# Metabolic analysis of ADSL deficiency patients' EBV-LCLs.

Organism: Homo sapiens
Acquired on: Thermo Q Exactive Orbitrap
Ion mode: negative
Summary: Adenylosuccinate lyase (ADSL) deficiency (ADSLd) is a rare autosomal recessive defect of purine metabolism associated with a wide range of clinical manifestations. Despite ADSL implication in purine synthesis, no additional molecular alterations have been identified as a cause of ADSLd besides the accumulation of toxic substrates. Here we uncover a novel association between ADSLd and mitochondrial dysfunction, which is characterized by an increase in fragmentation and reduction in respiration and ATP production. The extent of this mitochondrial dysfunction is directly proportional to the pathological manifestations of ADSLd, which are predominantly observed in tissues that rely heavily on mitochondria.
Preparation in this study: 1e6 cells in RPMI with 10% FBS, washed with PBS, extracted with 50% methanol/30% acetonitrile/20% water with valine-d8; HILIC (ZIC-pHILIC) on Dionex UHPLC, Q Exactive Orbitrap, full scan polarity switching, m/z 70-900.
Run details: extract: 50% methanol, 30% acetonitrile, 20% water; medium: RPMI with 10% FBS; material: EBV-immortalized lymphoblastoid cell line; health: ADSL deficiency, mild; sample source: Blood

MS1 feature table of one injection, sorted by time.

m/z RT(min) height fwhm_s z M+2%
865.505 1.22 7.2e4 9 - -
861.552 1.24 5.8e5 10 1 -
810.531 1.24 4.5e5 9 1 -
819.520 1.24 2.5e5 10 1 -
859.536 1.24 2.2e5 10 1 -
273.128 1.24 2.0e5 6 - -
745.506 1.24 2.0e5 9 - -
465.305 1.24 1.9e5 10 - -
832.515 1.24 1.5e5 9 - -
800.549 1.24 1.2e5 9 1 -
881.520 1.24 1.1e5 9 - -
799.551 1.24 1.0e5 6 - -
808.515 1.24 9.9e4 8 - -
806.499 1.24 9.4e4 5 - -
784.515 1.24 9.3e4 8 - -
529.306 1.24 8.2e4 9 - -
417.769 1.24 8.1e4 5 - -
873.552 1.24 7.3e4 6 - -
867.519 1.24 6.8e4 6 - -
171.848 1.24 6.7e4 51 - -
795.520 1.24 6.7e4 5 - -
353.216 1.24 5.6e4 6 - -
773.535 1.26 5.8e5 11 - -
125.900 1.26 2.6e5 19 - -
857.520 1.26 2.4e5 10 1 -
833.520 1.26 2.2e5 8 - -
513.311 1.26 1.4e5 9 - -
535.284 1.26 1.3e5 8 - -
349.242 1.26 1.2e5 6 - -
719.490 1.26 1.0e5 8 - -
557.337 1.26 9.2e4 8 - -
365.343 1.26 8.6e4 8 - -
397.227 1.28 5.8e5 10 1 -
321.211 1.28 5.7e5 9 1 -
425.259 1.28 4.6e5 10 1 -
772.530 1.28 4.2e5 16 - -
776.559 1.28 3.3e5 16 - -
469.284 1.28 2.9e5 10 - -
441.253 1.28 2.8e5 9 - -
421.227 1.28 2.4e5 9 - -
355.322 1.28 1.5e5 11 - -
485.280 1.28 1.5e5 10 - -
393.769 1.28 1.4e5 9 - -
771.519 1.28 1.2e5 9 - -
645.451 1.28 1.0e5 24 - -
802.563 1.28 1.0e5 11 - -
826.562 1.28 1.0e5 23 - -
758.499 1.28 8.6e4 6 - -
99.009 1.28 7.8e4 20 - -
762.509 1.30 4.3e5 18 1 -
291.200 1.30 3.6e5 10 - -
326.234 1.30 3.0e5 13 - -
738.510 1.30 2.5e5 16 1 -
305.216 1.30 2.4e5 10 - -
327.233 1.30 1.9e5 11 - -
700.530 1.30 1.7e5 19 - -
388.253 1.30 1.7e5 9 - -
720.498 1.30 1.6e5 15 1 -
279.127 1.30 1.5e5 6 - -
387.185 1.30 1.4e5 9 - -
79.956 1.30 1.3e5 6 - -
319.232 1.30 1.2e5 6 - -
329.249 1.30 1.2e5 13 - -
699.499 1.30 1.0e5 22 - -
644.600 1.30 9.2e4 10 - -
365.237 1.30 9.1e4 8 - -
373.169 1.30 8.9e4 8 - -
397.333 1.30 8.7e4 5 - -
726.545 1.30 8.4e4 14 - -
647.618 1.30 8.3e4 10 - -
390.269 1.30 8.1e4 9 - -
744.556 1.33 5.3e5 24 1 -
750.546 1.33 5.3e5 19 1 21
768.557 1.33 5.0e5 18 1 27
321.221 1.33 4.0e5 9 1 -
866.557 1.33 3.5e5 16 - -
269.249 1.33 3.0e5 11 - -
894.589 1.33 2.3e5 19 1 -
534.490 1.33 2.1e5 11 - -
892.573 1.33 1.9e5 19 1 -
896.604 1.33 1.8e5 18 1 -
333.208 1.33 1.4e5 9 - -
508.474 1.33 1.4e5 11 - -
96.959 1.33 1.3e5 11 - -
248.080 1.33 1.2e5 11 - -
327.147 1.33 1.1e5 27 - -
307.265 1.33 1.1e5 13 - -
447.135 1.33 1.0e5 6 - -
646.616 1.33 1.0e5 15 - -
830.592 1.33 9.8e4 19 - -
875.623 1.33 8.0e4 13 - -
730.540 1.33 7.6e4 19 - -
359.208 1.33 7.2e4 13 - -
728.524 1.33 6.6e4 8 - -
411.349 1.33 6.3e4 8 - -
640.401 1.35 4.3e5 9 1 -
313.079 1.35 3.0e5 13 - -
297.244 1.35 2.7e5 10 - -
299.259 1.35 2.2e5 10 - -
279.233 1.35 2.1e5 24 - -
714.509 1.35 1.9e5 16 1 -
832.573 1.35 1.9e5 19 1 -
780.540 1.35 1.7e5 20 - -
312.076 1.35 1.7e5 6 - -
342.229 1.35 1.3e5 9 - -
816.540 1.35 1.3e5 18 - -
854.593 1.35 1.3e5 18 - -
305.249 1.35 1.2e5 22 - -
322.166 1.35 1.1e5 9 - -
688.494 1.35 1.0e5 22 - -
852.578 1.35 8.8e4 20 - -
355.286 1.35 8.2e4 6 - -
291.125 1.35 8.0e4 6 - -
307.158 1.35 7.7e4 8 - -
166.040 1.35 6.7e4 16 - -
241.218 1.37 5.1e5 10 - -
209.086 1.37 4.0e5 8 - -
253.218 1.37 3.8e5 30 - -
723.519 1.37 3.4e5 18 1 -
271.228 1.37 3.3e5 10 1 -
872.604 1.37 3.1e5 23 1 -
269.212 1.37 2.5e5 9 - -
698.559 1.37 2.3e5 15 1 -
207.139 1.37 1.8e5 9 - -
740.526 1.37 1.7e5 16 - -
236.106 1.37 1.3e5 9 - -
295.228 1.37 1.0e5 10 - -
185.082 1.39 4.2e5 13 - -
806.557 1.39 3.8e5 18 1 26
213.186 1.39 2.3e5 13 - -
834.587 1.39 2.1e5 19 1 -
804.578 1.39 2.1e5 20 1 -
867.561 1.39 1.9e5 18 - -
673.482 1.39 1.8e5 25 1 -
239.129 1.39 1.8e5 28 - -
388.156 1.39 1.8e5 13 - -
221.155 1.39 1.7e5 13 - -
279.162 1.39 1.5e5 14 - -
874.618 1.39 1.4e5 22 - -
313.239 1.39 1.4e5 13 - -
778.564 1.39 1.4e5 22 - -
873.672 1.39 1.2e5 16 - -
840.541 1.39 1.1e5 23 - -
736.532 1.39 9.8e4 19 - -
828.578 1.39 9.6e4 19 - -
373.046 1.39 8.3e4 13 - -
804.542 1.39 7.6e4 6 - -
315.254 1.41 3.8e5 9 1 -
599.321 1.41 3.2e5 13 1 -
269.140 1.41 2.2e5 20 - -
241.145 1.41 1.4e5 11 - -
616.472 1.41 1.4e5 13 - -
777.565 1.41 1.2e5 19 - -
311.223 1.41 1.0e5 9 - -
291.161 1.41 9.0e4 10 - -
860.604 1.41 8.8e4 17 - -
778.527 1.41 8.5e4 15 - -
255.161 1.41 7.6e4 9 - -
235.134 1.41 7.5e4 23 - -
597.305 1.41 7.5e4 9 - -
283.192 1.41 6.7e4 5 - -
253.145 1.43 5.7e5 11 1 -
311.187 1.43 4.8e5 8 - -
193.100 1.43 1.6e5 5 - -
329.234 1.43 1.6e5 10 - -
761.548 1.43 1.5e5 13 - -
806.593 1.43 1.0e5 20 - -
240.059 1.43 9.9e4 14 - -
209.155 1.43 9.0e4 5 - -
325.166 1.43 8.6e4 19 - -
327.218 1.43 8.6e4 9 - -
241.057 1.43 7.1e4 13 - -
327.254 1.43 6.2e4 9 - -
211.134 1.45 3.7e5 9 - -
205.160 1.45 3.3e5 15 - -
498.290 1.45 2.5e5 9 - -
223.029 1.45 2.3e5 18 - -
213.150 1.45 1.7e5 9 - -
482.255 1.45 1.6e5 15 2 -
393.229 1.45 1.4e5 13 - -
287.223 1.45 1.3e5 8 - -
209.095 1.45 1.2e5 5 - -
169.123 1.45 9.0e4 40 - -
299.187 1.45 8.4e4 11 - -
271.155 1.45 7.9e4 15 - -
492.346 1.45 7.8e4 8 - -
267.160 1.45 5.3e4 11 - -
458.240 1.47 3.3e5 15 1 -
431.221 1.47 3.2e5 11 1 30
480.310 1.47 2.8e5 11 - -
163.062 1.47 2.7e5 42 - -
299.027 1.47 1.9e5 8 - -
282.098 1.47 1.3e5 10 - -
209.118 1.47 1.2e5 10 - -
301.016 1.47 1.2e5 11 - -
229.145 1.47 1.1e5 18 - -
135.066 1.47 1.1e5 11 - -
341.161 1.47 8.3e4 14 - -
197.118 1.47 7.5e4 10 - -
225.150 1.47 6.8e4 9 - -
